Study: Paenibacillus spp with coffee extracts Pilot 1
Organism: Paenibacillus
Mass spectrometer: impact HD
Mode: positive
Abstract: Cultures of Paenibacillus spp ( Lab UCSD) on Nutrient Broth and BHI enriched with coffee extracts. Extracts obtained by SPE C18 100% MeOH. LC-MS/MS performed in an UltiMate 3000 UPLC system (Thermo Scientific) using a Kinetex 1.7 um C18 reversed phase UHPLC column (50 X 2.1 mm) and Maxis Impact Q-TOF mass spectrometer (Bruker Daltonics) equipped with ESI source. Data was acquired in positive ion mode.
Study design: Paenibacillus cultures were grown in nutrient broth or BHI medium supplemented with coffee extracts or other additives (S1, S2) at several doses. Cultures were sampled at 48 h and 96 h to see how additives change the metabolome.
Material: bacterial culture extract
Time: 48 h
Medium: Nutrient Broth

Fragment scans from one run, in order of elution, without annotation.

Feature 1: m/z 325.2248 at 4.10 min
#Ion m/z | Relative (%)
323.206 | 100
110.044 | 34
185.051 | 30
325.223 | 13
84.050 | 12
129.076 | 12
167.038 | 12
130.039 | 11
194.060 | 9
70.031 | 8

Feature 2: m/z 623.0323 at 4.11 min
#Ion m/z | Relative (%)
540.004 | 100
623.032 | 74
477.986 | 41
558.015 | 31
393.963 | 25
475.990 | 23
455.982 | 22
415.966 | 15
413.971 | 14
331.943 | 14

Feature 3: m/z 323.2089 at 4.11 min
#Ion m/z | Relative (%)
323.207 | 100
110.043 | 91
84.051 | 28
231.106 | 19
84.013 | 15
70.032 | 14
185.052 | 11
112.059 | 11
98.946 | 10
130.038 | 10

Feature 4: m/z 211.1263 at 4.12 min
#Ion m/z | Relative (%)
110.043 | 100
98.030 | 63
70.032 | 54
125.081 | 41
211.126 | 38
154.051 | 32
138.102 | 29
114.064 | 20
169.055 | 18
156.053 | 17

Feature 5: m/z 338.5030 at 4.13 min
#Ion m/z | Relative (%)
110.043 | 100
199.068 | 39
244.150 | 35
84.049 | 31
129.076 | 26
120.054 | 23
181.055 | 19
147.090 | 19
227.065 | 19
70.032 | 19

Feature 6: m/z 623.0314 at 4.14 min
#Ion m/z | Relative (%)
540.004 | 100
623.031 | 71
477.985 | 38
558.015 | 30
393.963 | 26
475.990 | 22
455.983 | 21
413.971 | 16
415.966 | 14
331.944 | 14

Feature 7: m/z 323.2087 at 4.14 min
#Ion m/z | Relative (%)
323.208 | 100
110.043 | 65
84.049 | 27
231.108 | 25
70.032 | 14
98.945 | 14
156.054 | 9
129.078 | 9
122.048 | 9
183.127 | 8

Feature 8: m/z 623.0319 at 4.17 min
#Ion m/z | Relative (%)
540.003 | 100
623.031 | 74
477.984 | 40
558.015 | 34
475.990 | 25
393.963 | 24
455.983 | 21
413.973 | 17
415.967 | 16
331.944 | 14

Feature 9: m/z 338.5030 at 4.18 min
#Ion m/z | Relative (%)
110.044 | 100
244.150 | 35
129.078 | 29
70.031 | 28
130.061 | 23
120.055 | 19
147.090 | 18
84.050 | 16
292.973 | 15
98.947 | 12

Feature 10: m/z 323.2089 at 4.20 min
#Ion m/z | Relative (%)
110.044 | 100
231.108 | 37
84.050 | 35
323.208 | 32
321.194 | 19
70.031 | 18
120.054 | 12
238.096 | 11
156.054 | 9
98.946 | 9

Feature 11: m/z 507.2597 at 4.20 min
#Ion m/z | Relative (%)
254.198 | 100
129.077 | 44
226.140 | 39
116.044 | 36
110.044 | 29
120.055 | 26
136.051 | 25
169.112 | 21
175.069 | 17
70.031 | 16

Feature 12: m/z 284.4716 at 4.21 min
#Ion m/z | Relative (%)
110.043 | 100
211.101 | 42
70.032 | 35
235.103 | 33
156.054 | 32
185.084 | 19
129.078 | 14
111.045 | 13
207.105 | 12
169.079 | 11

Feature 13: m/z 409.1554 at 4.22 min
#Ion m/z | Relative (%)
409.154 | 100
254.197 | 73
142.062 | 56
110.043 | 38
120.054 | 36
70.032 | 25
84.049 | 25
129.077 | 22
136.052 | 20
86.066 | 16

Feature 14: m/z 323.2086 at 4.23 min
#Ion m/z | Relative (%)
321.192 | 100
110.044 | 91
323.207 | 55
84.049 | 28
231.107 | 28
120.054 | 17
129.078 | 12
116.958 | 12
112.057 | 10
176.098 | 10

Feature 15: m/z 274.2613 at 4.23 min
#Ion m/z | Relative (%)
274.261 | 100
110.044 | 17
256.249 | 13
191.067 | 12
84.049 | 11
203.065 | 10
218.092 | 8
178.055 | 8
106.059 | 7
235.152 | 6

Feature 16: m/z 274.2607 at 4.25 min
#Ion m/z | Relative (%)
274.262 | 100
191.064 | 18
70.031 | 17
256.251 | 15
233.116 | 13
91.025 | 10
105.042 | 10
84.050 | 9
98.946 | 9
88.044 | 8

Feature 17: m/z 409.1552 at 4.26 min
#Ion m/z | Relative (%)
254.197 | 100
142.062 | 66
409.155 | 32
129.076 | 23
110.044 | 18
241.139 | 17
70.031 | 15
120.053 | 13
231.109 | 9
136.052 | 7

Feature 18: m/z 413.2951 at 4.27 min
#Ion m/z | Relative (%)
254.197 | 100
142.062 | 93
241.138 | 22
255.200 | 18
110.043 | 12
143.067 | 11
144.077 | 8
355.205 | 7
70.031 | 7
413.297 | 5

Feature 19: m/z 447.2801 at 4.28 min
#Ion m/z | Relative (%)
254.197 | 100
142.062 | 80
255.201 | 20
275.124 | 18
143.066 | 10
110.044 | 10
447.280 | 7
355.206 | 5
120.053 | 4
132.056 | 4

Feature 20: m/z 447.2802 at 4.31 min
#Ion m/z | Relative (%)
254.197 | 100
142.062 | 83
255.199 | 24
275.127 | 17
110.043 | 15
355.206 | 14
337.198 | 10
373.214 | 9
120.056 | 9
70.031 | 9

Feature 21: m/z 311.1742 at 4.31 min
#Ion m/z | Relative (%)
209.099 | 100
191.086 | 20
153.032 | 19
210.104 | 19
110.045 | 19
98.947 | 18
111.017 | 17
237.095 | 15
84.050 | 15
120.056 | 11

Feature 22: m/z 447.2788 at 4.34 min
#Ion m/z | Relative (%)
254.198 | 100
142.062 | 71
110.043 | 18
255.203 | 17
129.077 | 16
355.204 | 15
275.126 | 13
84.049 | 13
373.217 | 12
143.065 | 12

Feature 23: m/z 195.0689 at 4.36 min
#Ion m/z | Relative (%)
138.042 | 100
110.044 | 28
195.069 | 25
123.017 | 15
83.029 | 8
109.012 | 4
139.044 | 3
154.051 | 3
69.010 | 3
98.031 | 2

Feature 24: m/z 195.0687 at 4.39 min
#Ion m/z | Relative (%)
138.042 | 100
195.069 | 26
110.043 | 24
123.017 | 13
83.029 | 6
139.043 | 5
109.012 | 4
154.049 | 3
98.031 | 3
70.032 | 2

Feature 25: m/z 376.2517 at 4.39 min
#Ion m/z | Relative (%)
376.252 | 100
302.175 | 42
292.190 | 36
209.111 | 25
293.175 | 18
275.162 | 15
218.112 | 11
303.178 | 9
208.127 | 7
125.045 | 5

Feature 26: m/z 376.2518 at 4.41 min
#Ion m/z | Relative (%)
376.251 | 100
302.174 | 42
292.190 | 35
209.111 | 32
293.176 | 21
275.163 | 19
218.112 | 17
303.177 | 8
208.126 | 8
210.114 | 5

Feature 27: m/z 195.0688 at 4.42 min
#Ion m/z | Relative (%)
138.042 | 100
110.044 | 27
195.068 | 23
123.017 | 16
83.029 | 6
139.045 | 4
109.012 | 4
154.051 | 2

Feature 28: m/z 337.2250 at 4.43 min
#Ion m/z | Relative (%)
110.044 | 100
337.225 | 68
129.077 | 28
84.049 | 22
98.946 | 16
70.031 | 15
147.089 | 12
244.151 | 12
130.061 | 11
292.974 | 11

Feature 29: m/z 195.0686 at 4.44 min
#Ion m/z | Relative (%)
138.042 | 100
110.043 | 26
195.068 | 23
123.017 | 15
83.029 | 9
109.011 | 5
139.045 | 3
154.050 | 3

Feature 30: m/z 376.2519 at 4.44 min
#Ion m/z | Relative (%)
376.251 | 100
302.174 | 42
292.190 | 40
209.111 | 32
293.175 | 22
275.163 | 17
208.126 | 11
218.111 | 10
303.177 | 9
125.046 | 5

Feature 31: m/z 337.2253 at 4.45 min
#Ion m/z | Relative (%)
110.043 | 100
337.226 | 56
147.089 | 20
84.049 | 19
98.946 | 18
70.032 | 17
129.077 | 17
120.054 | 15
130.977 | 15
292.975 | 14

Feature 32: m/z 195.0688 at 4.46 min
#Ion m/z | Relative (%)
138.042 | 100
195.069 | 27
110.044 | 25
123.017 | 14
83.029 | 8
109.012 | 4
139.044 | 4
154.051 | 3
70.031 | 2

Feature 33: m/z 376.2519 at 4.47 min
#Ion m/z | Relative (%)
376.250 | 100
302.173 | 23
292.192 | 19
129.078 | 18
84.049 | 15
293.179 | 13
275.167 | 12
292.974 | 12
351.136 | 11
110.043 | 10

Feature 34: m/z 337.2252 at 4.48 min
#Ion m/z | Relative (%)
110.044 | 100
335.207 | 42
129.076 | 31
337.226 | 25
244.150 | 21
84.051 | 20
70.031 | 20
98.946 | 19
84.014 | 13
120.053 | 13

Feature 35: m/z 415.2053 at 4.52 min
#Ion m/z | Relative (%)
119.059 | 100
135.056 | 12
120.062 | 11
107.057 | 9
91.024 | 6
133.038 | 2
117.044 | 2

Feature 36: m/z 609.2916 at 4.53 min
#Ion m/z | Relative (%)
195.069 | 100
119.059 | 64
135.056 | 23
196.071 | 14
120.061 | 11
138.041 | 8
437.189 | 4
107.057 | 4
129.028 | 4
281.122 | 3

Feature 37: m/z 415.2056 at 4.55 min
#Ion m/z | Relative (%)
119.059 | 100
135.056 | 16
120.061 | 12
107.057 | 9
91.024 | 5
315.172 | 5
155.059 | 4
133.040 | 3
129.078 | 3
136.057 | 3

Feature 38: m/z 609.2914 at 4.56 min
#Ion m/z | Relative (%)
195.069 | 100
119.059 | 65
135.056 | 28
196.071 | 12
437.186 | 8
120.060 | 5
136.060 | 4
86.065 | 4
110.045 | 3
129.030 | 3

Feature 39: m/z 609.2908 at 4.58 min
#Ion m/z | Relative (%)
195.068 | 100
119.058 | 27
135.056 | 18
120.059 | 14
138.044 | 12
129.075 | 11
70.034 | 10
110.046 | 10
373.217 | 9
196.073 | 8

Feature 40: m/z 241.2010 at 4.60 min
#Ion m/z | Relative (%)
98.947 | 100
116.960 | 46
134.971 | 23
120.054 | 12
107.059 | 9
70.031 | 8
81.039 | 7
152.984 | 7
102.939 | 7
110.043 | 5

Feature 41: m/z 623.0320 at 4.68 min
#Ion m/z | Relative (%)
540.004 | 100
623.032 | 74
477.985 | 39
558.015 | 36
393.962 | 27
475.990 | 26
455.983 | 20
413.971 | 18
415.967 | 16
331.944 | 14

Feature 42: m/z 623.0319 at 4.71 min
#Ion m/z | Relative (%)
540.004 | 100
623.032 | 74
477.985 | 37
558.016 | 33
393.964 | 27
475.989 | 25
455.982 | 23
413.970 | 15
331.944 | 14
415.967 | 14

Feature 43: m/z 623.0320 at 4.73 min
#Ion m/z | Relative (%)
540.004 | 100
623.032 | 74
477.985 | 38
558.015 | 30
393.964 | 25
475.990 | 23
455.982 | 19
413.971 | 16
415.967 | 14
331.944 | 14

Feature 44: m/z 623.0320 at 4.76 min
#Ion m/z | Relative (%)
540.003 | 100
623.031 | 71
477.986 | 44
558.015 | 32
393.963 | 30
475.990 | 25
455.983 | 23
413.972 | 19
415.965 | 15
331.944 | 14

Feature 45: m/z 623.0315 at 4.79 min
#Ion m/z | Relative (%)
540.004 | 100
623.032 | 75
477.985 | 38
558.016 | 29
393.965 | 25
475.989 | 23
455.982 | 19
413.970 | 15
331.945 | 14
415.967 | 13

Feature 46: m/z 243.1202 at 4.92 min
#Ion m/z | Relative (%)
98.946 | 100
116.959 | 45
134.971 | 19
120.054 | 18
154.052 | 15
153.045 | 6
108.040 | 5
124.064 | 5
152.986 | 5
110.045 | 5

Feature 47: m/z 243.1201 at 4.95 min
#Ion m/z | Relative (%)
98.946 | 100
116.959 | 68
120.053 | 29
154.052 | 18
134.970 | 17
124.061 | 11
172.090 | 7
102.941 | 7
152.985 | 6
70.032 | 5

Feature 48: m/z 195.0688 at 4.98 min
#Ion m/z | Relative (%)
138.042 | 100
110.044 | 30
195.068 | 27
123.016 | 18
83.029 | 8
109.012 | 6
139.045 | 4
69.012 | 3
98.031 | 3
154.050 | 3

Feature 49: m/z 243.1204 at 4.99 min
#Ion m/z | Relative (%)
98.946 | 100
116.959 | 46
134.972 | 16
120.054 | 13
154.052 | 11
152.983 | 9
98.028 | 6
124.063 | 5
153.037 | 4
103.024 | 4

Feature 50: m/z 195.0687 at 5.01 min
#Ion m/z | Relative (%)
138.042 | 100
110.044 | 30
195.068 | 24
123.017 | 18
83.029 | 8
109.011 | 6
139.046 | 4
154.052 | 3
98.030 | 3
111.028 | 2

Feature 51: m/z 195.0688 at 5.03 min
#Ion m/z | Relative (%)
138.042 | 100
195.068 | 27
110.044 | 27
123.017 | 22
83.029 | 7
109.011 | 5
69.011 | 3
154.052 | 3
139.045 | 3

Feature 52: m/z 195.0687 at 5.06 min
#Ion m/z | Relative (%)
138.042 | 100
110.044 | 30
195.069 | 21
123.017 | 16
83.029 | 8
109.011 | 5
154.050 | 5
139.045 | 3
98.031 | 3
69.010 | 3

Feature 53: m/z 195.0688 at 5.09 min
#Ion m/z | Relative (%)
138.042 | 100
110.044 | 26
195.069 | 26
123.017 | 18
83.029 | 11
109.012 | 5
139.043 | 4
98.030 | 3
69.012 | 2
154.052 | 2

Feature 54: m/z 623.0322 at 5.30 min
#Ion m/z | Relative (%)
540.003 | 100
623.032 | 71
477.985 | 36
558.015 | 35
393.963 | 24
475.990 | 24
455.982 | 22
413.971 | 16
415.965 | 15
331.944 | 12

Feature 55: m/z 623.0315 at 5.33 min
#Ion m/z | Relative (%)
540.003 | 100
623.031 | 68
477.985 | 40
558.015 | 33
393.963 | 27
475.990 | 25
455.982 | 20
413.971 | 17
415.966 | 16
331.944 | 16

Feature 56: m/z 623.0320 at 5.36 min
#Ion m/z | Relative (%)
540.003 | 100
623.031 | 73
477.986 | 44
558.015 | 34
393.964 | 26
475.990 | 24
455.983 | 22
413.971 | 17
415.967 | 17
331.944 | 14

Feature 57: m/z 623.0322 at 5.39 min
#Ion m/z | Relative (%)
540.004 | 100
623.031 | 71
477.986 | 35
558.016 | 33
393.963 | 27
475.989 | 25
455.982 | 23
413.971 | 17
331.945 | 16
415.966 | 15

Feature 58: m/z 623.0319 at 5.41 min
#Ion m/z | Relative (%)
540.004 | 100
623.032 | 72
477.986 | 39
558.016 | 37
393.963 | 26
475.991 | 25
455.983 | 25
413.970 | 17
415.966 | 16
331.943 | 15

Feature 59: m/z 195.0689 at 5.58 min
#Ion m/z | Relative (%)
138.042 | 100
110.044 | 32
195.069 | 26
123.016 | 19
83.029 | 9
109.013 | 5
154.050 | 4
139.044 | 4
69.011 | 3
70.031 | 2

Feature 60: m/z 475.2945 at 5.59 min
#Ion m/z | Relative (%)
251.032 | 100
307.098 | 83
363.163 | 65
308.101 | 15
252.036 | 15
364.167 | 9
473.346 | 8
128.928 | 4
325.109 | 4
186.975 | 4

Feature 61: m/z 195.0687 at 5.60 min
#Ion m/z | Relative (%)
138.042 | 100
110.043 | 33
195.069 | 20
123.017 | 15
83.028 | 8
139.043 | 4
154.052 | 3
111.028 | 3
98.032 | 3
109.012 | 2

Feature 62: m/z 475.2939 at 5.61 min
#Ion m/z | Relative (%)
251.033 | 100
307.099 | 68
363.163 | 48
308.102 | 17
364.166 | 14
252.036 | 11
473.338 | 6
104.964 | 4
325.118 | 3
419.228 | 3

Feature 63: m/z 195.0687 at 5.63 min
#Ion m/z | Relative (%)
138.042 | 100
110.044 | 25
195.068 | 20
123.017 | 18
83.029 | 8
109.012 | 5
139.044 | 5
69.012 | 4
154.051 | 4
98.031 | 3

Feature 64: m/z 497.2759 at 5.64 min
#Ion m/z | Relative (%)
497.274 | 100
441.211 | 24
442.216 | 12
385.145 | 3
186.975 | 2
482.237 | 2
443.209 | 2
459.225 | 2

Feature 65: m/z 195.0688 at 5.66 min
#Ion m/z | Relative (%)
138.042 | 100
195.069 | 28
110.043 | 24
123.017 | 18
83.029 | 9
109.012 | 8
139.045 | 4
69.010 | 4
98.030 | 3
154.051 | 3

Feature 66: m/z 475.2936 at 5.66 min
#Ion m/z | Relative (%)
251.032 | 100
307.098 | 75
363.163 | 45
364.168 | 19
308.103 | 15
252.036 | 11
147.093 | 3
309.104 | 3
269.042 | 2
325.108 | 2

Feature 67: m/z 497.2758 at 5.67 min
#Ion m/z | Relative (%)
497.275 | 100
441.210 | 31
442.218 | 13
195.071 | 5
86.067 | 3
385.147 | 3

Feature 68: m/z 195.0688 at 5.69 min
#Ion m/z | Relative (%)
138.042 | 100
110.044 | 23
195.069 | 21
123.016 | 20
83.029 | 7
109.012 | 5
154.049 | 4
139.044 | 3
98.030 | 3
69.011 | 3

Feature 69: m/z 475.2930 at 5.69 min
#Ion m/z | Relative (%)
251.032 | 100
307.098 | 82
363.163 | 45
308.102 | 19
364.167 | 16
252.037 | 15

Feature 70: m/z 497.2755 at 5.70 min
#Ion m/z | Relative (%)
497.275 | 100
441.211 | 36
442.214 | 20
104.965 | 6
386.151 | 6
195.068 | 5

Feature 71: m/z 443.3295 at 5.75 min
#Ion m/z | Relative (%)
443.330 | 100
340.306 | 11
283.252 | 5
222.951 | 4
104.964 | 3
129.076 | 3

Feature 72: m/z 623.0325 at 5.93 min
#Ion m/z | Relative (%)
540.004 | 100
623.032 | 72
477.985 | 36
558.015 | 32
475.990 | 24
455.983 | 24
393.964 | 21
413.970 | 14
331.944 | 14
415.966 | 13

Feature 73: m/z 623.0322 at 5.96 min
#Ion m/z | Relative (%)
540.004 | 100
623.032 | 83
477.985 | 38
558.016 | 35
475.990 | 24
393.964 | 24
455.982 | 22
415.965 | 15
413.971 | 15
331.945 | 14

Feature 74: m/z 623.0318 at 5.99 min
#Ion m/z | Relative (%)
540.004 | 100
623.032 | 81
477.986 | 43
558.014 | 34
393.963 | 26
475.991 | 25
455.984 | 20
413.972 | 15
331.944 | 13
415.968 | 11

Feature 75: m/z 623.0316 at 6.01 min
#Ion m/z | Relative (%)
540.003 | 100
623.031 | 71
477.985 | 35
558.015 | 34
475.990 | 26
393.963 | 23
455.982 | 20
413.970 | 14
415.967 | 12
331.945 | 12

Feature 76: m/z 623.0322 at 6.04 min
#Ion m/z | Relative (%)
540.004 | 100
623.032 | 69
477.985 | 36
558.015 | 33
393.964 | 28
475.988 | 27
455.982 | 21
413.970 | 18
415.967 | 14
331.944 | 14

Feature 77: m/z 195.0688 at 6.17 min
#Ion m/z | Relative (%)
138.042 | 100
110.043 | 26
195.069 | 26
123.017 | 20
83.029 | 14
109.013 | 5
139.046 | 4
70.031 | 3
98.027 | 2

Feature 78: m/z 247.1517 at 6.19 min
#Ion m/z | Relative (%)
124.061 | 100
165.091 | 20
148.063 | 19
107.033 | 9
120.053 | 7
98.030 | 6
154.049 | 6
149.061 | 5

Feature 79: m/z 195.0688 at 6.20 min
#Ion m/z | Relative (%)
138.042 | 100
110.044 | 27
195.069 | 27
123.016 | 25
83.028 | 8
154.053 | 5
139.043 | 4
98.029 | 4
69.011 | 3
70.032 | 3

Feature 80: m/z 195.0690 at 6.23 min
#Ion m/z | Relative (%)
138.042 | 100
110.043 | 25
195.068 | 17
123.016 | 14
83.029 | 10
109.012 | 4
139.043 | 4
70.032 | 3
98.030 | 2
154.049 | 2

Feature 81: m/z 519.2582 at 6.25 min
#Ion m/z | Relative (%)
519.258 | 100
123.089 | 10
517.467 | 6
444.392 | 5
301.198 | 5
184.872 | 4
445.378 | 4
517.376 | 3
104.965 | 3
516.338 | 3

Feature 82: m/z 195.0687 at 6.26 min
#Ion m/z | Relative (%)
138.042 | 100
110.044 | 29
195.069 | 23
123.017 | 19
83.029 | 12
154.051 | 7
109.012 | 7
70.032 | 4
139.043 | 4
124.086 | 3

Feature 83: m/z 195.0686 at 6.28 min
#Ion m/z | Relative (%)
138.042 | 100
195.068 | 27
110.044 | 26
123.016 | 13
83.028 | 8
98.032 | 4
109.012 | 4
111.026 | 2
154.053 | 2
139.044 | 2

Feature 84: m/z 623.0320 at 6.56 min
#Ion m/z | Relative (%)
540.003 | 100
623.032 | 77
477.985 | 39
558.014 | 35
393.964 | 26
475.989 | 25
455.983 | 22
415.966 | 16
413.969 | 16
331.943 | 15

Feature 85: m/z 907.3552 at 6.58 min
#Ion m/z | Relative (%)
907.355 | 100
515.194 | 1

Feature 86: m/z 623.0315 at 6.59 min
#Ion m/z | Relative (%)
540.004 | 100
623.031 | 70
477.985 | 41
558.017 | 30
475.990 | 25
393.963 | 25
455.982 | 17
413.970 | 17
415.966 | 14
331.943 | 13

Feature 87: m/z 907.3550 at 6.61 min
#Ion m/z | Relative (%)
907.355 | 100
515.194 | 1

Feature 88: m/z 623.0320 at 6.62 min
#Ion m/z | Relative (%)
540.003 | 100
623.031 | 78
477.986 | 41
558.015 | 32
393.964 | 27
475.991 | 24
620.412 | 20
455.984 | 18
413.970 | 16
415.967 | 13

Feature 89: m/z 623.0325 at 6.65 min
#Ion m/z | Relative (%)
540.004 | 100
623.031 | 63
477.984 | 36
558.015 | 34
393.963 | 22
455.983 | 20
475.989 | 20
413.971 | 16
415.966 | 13
620.410 | 11

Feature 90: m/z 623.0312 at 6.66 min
#Ion m/z | Relative (%)
540.005 | 100
623.031 | 66
477.985 | 38
558.016 | 33
475.991 | 27
393.962 | 24
455.983 | 21
413.970 | 17
415.967 | 16
331.943 | 16

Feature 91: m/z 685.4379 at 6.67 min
#Ion m/z | Relative (%)
685.437 | 100
184.869 | 5
519.251 | 3
172.959 | 2
228.968 | 2
329.229 | 2
520.261 | 2
214.948 | 2
254.970 | 2
683.431 | 1

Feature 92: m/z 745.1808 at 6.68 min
#Ion m/z | Relative (%)
745.179 | 100
228.963 | 3
194.986 | 3
612.406 | 3
433.270 | 3
468.309 | 2
186.977 | 2
685.437 | 2
184.868 | 2
686.441 | 2

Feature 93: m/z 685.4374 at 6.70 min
#Ion m/z | Relative (%)
685.436 | 100
519.259 | 4
214.948 | 3
184.867 | 3
228.965 | 2
266.877 | 2
681.469 | 2
520.262 | 1
186.976 | 1
682.460 | 1

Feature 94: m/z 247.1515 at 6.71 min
#Ion m/z | Relative (%)
124.061 | 100
148.064 | 26
107.032 | 11
165.092 | 9
125.063 | 5
184.869 | 4
106.056 | 3

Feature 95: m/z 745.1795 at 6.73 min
#Ion m/z | Relative (%)
745.178 | 100
194.984 | 3
725.481 | 3
214.949 | 3
228.965 | 3
215.124 | 2
519.252 | 2
583.402 | 2
331.202 | 1
742.718 | 1

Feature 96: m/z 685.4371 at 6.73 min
#Ion m/z | Relative (%)
685.437 | 100
104.964 | 2
519.261 | 2
228.968 | 2
188.947 | 2
520.264 | 1
184.870 | 1
683.428 | 1
346.785 | 1
361.186 | 1

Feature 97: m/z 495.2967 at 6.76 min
#Ion m/z | Relative (%)
495.296 | 100
184.869 | 9
413.256 | 6
104.962 | 4
134.978 | 4
441.202 | 3

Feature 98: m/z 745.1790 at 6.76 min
#Ion m/z | Relative (%)
745.180 | 100
563.370 | 2
467.304 | 2
725.486 | 2
447.295 | 2
413.279 | 2
117.067 | 2
679.464 | 1
685.435 | 1
409.765 | 1

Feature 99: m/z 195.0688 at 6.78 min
#Ion m/z | Relative (%)
138.042 | 100
110.043 | 38
195.068 | 22
123.016 | 19
83.029 | 7
109.011 | 6
139.043 | 3

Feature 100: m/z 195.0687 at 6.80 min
#Ion m/z | Relative (%)
138.042 | 100
110.044 | 27
195.068 | 25
123.017 | 18
83.029 | 7
109.013 | 4
139.048 | 3
111.031 | 3
